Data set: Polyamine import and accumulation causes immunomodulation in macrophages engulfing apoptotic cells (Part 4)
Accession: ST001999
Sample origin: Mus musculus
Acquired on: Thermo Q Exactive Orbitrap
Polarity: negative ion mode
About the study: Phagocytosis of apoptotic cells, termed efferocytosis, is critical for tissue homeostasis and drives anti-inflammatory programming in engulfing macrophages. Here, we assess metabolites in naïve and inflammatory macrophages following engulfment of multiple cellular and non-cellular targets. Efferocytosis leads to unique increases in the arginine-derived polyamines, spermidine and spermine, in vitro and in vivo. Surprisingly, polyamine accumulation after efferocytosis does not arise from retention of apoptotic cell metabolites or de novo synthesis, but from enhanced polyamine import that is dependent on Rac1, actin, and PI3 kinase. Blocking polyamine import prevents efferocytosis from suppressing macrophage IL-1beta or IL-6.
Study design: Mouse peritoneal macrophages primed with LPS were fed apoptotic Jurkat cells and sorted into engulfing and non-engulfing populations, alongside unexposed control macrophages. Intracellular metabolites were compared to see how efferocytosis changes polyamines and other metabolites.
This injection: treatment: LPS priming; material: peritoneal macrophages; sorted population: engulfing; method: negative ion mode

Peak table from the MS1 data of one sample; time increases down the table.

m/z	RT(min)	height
270.110	3.22	1.3e4
241.120	3.22	1.3e4
185.070	3.22	1.3e4
106.048	3.23	2.0e4
225.052	3.23	1.5e4
110.998	3.23	1.4e4
123.979	3.23	1.3e4
111.038	3.24	1.6e4
109.059	3.24	1.3e4
115.005	3.24	1.9e4
248.973	3.24	1.8e4
102.001	3.25	2.6e4
136.033	3.25	2.1e4
105.027	3.25	1.8e4
170.010	3.25	1.6e4
114.029	3.25	1.5e4
217.072	3.26	1.5e4
99.007	3.27	1.8e4
124.039	3.27	1.8e4
150.041	3.27	1.6e4
150.049	3.27	1.5e4
159.041	3.27	1.4e4
175.098	3.27	1.4e4
171.041	3.27	1.4e4
205.965	3.28	1.6e4
122.023	3.29	1.9e4
257.115	3.29	1.3e4
112.026	3.29	1.2e4
140.938	3.29	1.4e4
210.041	3.29	1.1e4
154.040	3.30	1.7e4
145.059	3.30	1.6e4
148.038	3.30	1.5e4
115.005	3.31	1.8e4
214.084	3.31	1.4e4
199.081	3.32	1.5e4
71.012	3.32	1.4e4
143.106	3.33	1.8e4
96.044	3.33	1.6e4
144.043	3.34	5.1e4
115.075	3.34	2.3e4
265.147	3.34	1.7e4
85.028	3.34	1.6e4
129.044	3.34	1.5e4
220.083	3.34	1.4e4
201.052	3.35	1.3e4
148.014	3.35	9.9e4
101.982	3.35	8.4e4
114.008	3.35	7.1e4
136.998	3.35	5.2e4
169.014	3.35	4.1e4
164.056	3.35	4.0e4
215.068	3.35	3.9e4
199.062	3.35	3.0e4
250.084	3.35	2.9e4
193.036	3.35	2.2e4
133.022	3.35	2.2e4
181.035	3.35	2.2e4
170.010	3.35	2.1e4
235.073	3.35	1.9e4
176.020	3.35	1.9e4
253.095	3.35	1.8e4
214.109	3.35	1.7e4
87.044	3.35	1.7e4
176.065	3.35	1.7e4
135.062	3.35	1.6e4
182.949	3.35	1.6e4
190.061	3.35	1.5e4
171.041	3.35	1.5e4
268.095	3.36	2.0e4
149.022	3.36	1.7e4
214.036	3.36	1.7e4
153.867	3.36	1.3e4
240.100	3.37	4.1e4
254.115	3.37	2.1e4
208.062	3.37	1.8e4
276.100	3.37	1.7e4
195.051	3.37	1.6e4
249.089	3.37	1.4e4
226.073	3.37	2.8e4
251.105	3.37	2.4e4
125.927	3.37	1.9e4
147.043	3.37	1.4e4
195.067	3.38	1.7e4
67.000	3.38	2.2e4
110.998	3.38	1.4e4
248.973	3.39	2.9e4
81.003	3.39	2.2e4
76.986	3.40	4.2e4
93.021	3.40	1.2e4
96.027	3.40	1.3e4
107.033	3.41	1.0e5
116.923	3.41	3.6e4
92.927	3.41	3.0e4
92.013	3.41	2.7e4
94.924	3.41	2.4e4
95.007	3.41	1.3e4
147.006	3.41	2.0e4
203.093	3.41	1.9e4
122.023	3.41	1.9e4
185.065	3.41	1.9e4
132.032	3.41	1.7e4
114.030	3.41	1.5e4
200.020	3.41	1.4e4
158.059	3.41	1.2e4
77.013	3.42	4.6e4
230.104	3.42	1.9e4
124.039	3.42	1.5e4
199.081	3.43	1.8e4
124.003	3.43	1.7e4
101.023	3.43	1.7e4
188.020	3.43	1.5e4
140.001	3.43	1.4e4
148.061	3.43	1.6e5
183.041	3.43	2.8e4
201.052	3.43	1.5e4
391.315	3.43	1.4e4
176.045	3.44	3.8e4
226.092	3.44	1.9e4
194.046	3.44	1.8e4
136.033	3.44	1.8e4
188.045	3.44	1.6e4
109.059	3.44	1.5e4
278.116	3.45	2.3e4
85.028	3.45	1.5e4
214.084	3.45	1.4e4
228.100	3.46	4.6e4
89.994	3.46	2.6e4
133.022	3.46	2.3e4
80.024	3.46	1.4e5
613.559	3.46	1.0e5
567.535	3.46	8.8e4
187.061	3.46	8.3e4
329.269	3.46	6.6e4
379.252	3.46	6.1e4
180.040	3.46	5.5e4
215.104	3.46	2.8e4
314.246	3.46	2.4e4
214.109	3.46	2.0e4
130.049	3.46	1.9e4
225.089	3.47	1.4e5
200.057	3.47	7.4e4
114.008	3.47	6.2e4
140.024	3.47	4.0e4
129.032	3.47	3.9e4
319.240	3.47	3.4e4
184.025	3.47	3.3e4
239.068	3.47	2.7e4
147.019	3.47	2.6e4
85.998	3.47	2.6e4
293.127	3.47	2.3e4
257.115	3.47	1.5e4
146.046	3.48	1.5e5
160.062	3.48	1.1e5
197.057	3.48	4.8e4
167.020	3.48	3.4e4
166.025	3.48	3.2e4
168.999	3.48	2.9e4
179.020	3.48	2.4e4
153.040	3.48	2.1e4
106.048	3.48	1.8e4
237.089	3.48	6.9e4
151.014	3.48	4.2e4
201.041	3.48	2.6e4
268.095	3.48	2.1e4
160.033	3.48	2.1e4
208.062	3.48	1.8e4
176.020	3.49	1.2e4
194.046	3.49	1.5e4
94.924	3.50	1.8e4
133.027	3.51	2.8e4
212.068	3.51	2.5e4
192.040	3.51	1.8e4
214.036	3.51	1.4e4
135.006	3.51	1.3e4
151.025	3.51	6.1e4
209.057	3.51	3.0e4
150.049	3.51	1.7e4
376.296	3.51	1.6e4
155.045	3.51	1.6e4
173.046	3.52	1.6e5
211.073	3.52	9.5e4
199.073	3.52	9.2e4
196.062	3.52	7.7e4
282.110	3.52	2.3e4
509.361	3.52	2.0e4
197.082	3.52	1.8e4
123.979	3.52	1.5e4
252.100	3.53	9.9e4
185.065	3.53	1.7e4
165.985	3.53	2.7e4
100.014	3.54	8.0e4
93.019	3.54	6.4e4
109.014	3.54	3.9e4
105.032	3.54	3.4e4
178.025	3.54	2.3e4
147.006	3.54	2.0e4
167.056	3.54	1.8e4
112.026	3.54	1.8e4
150.041	3.54	1.7e4
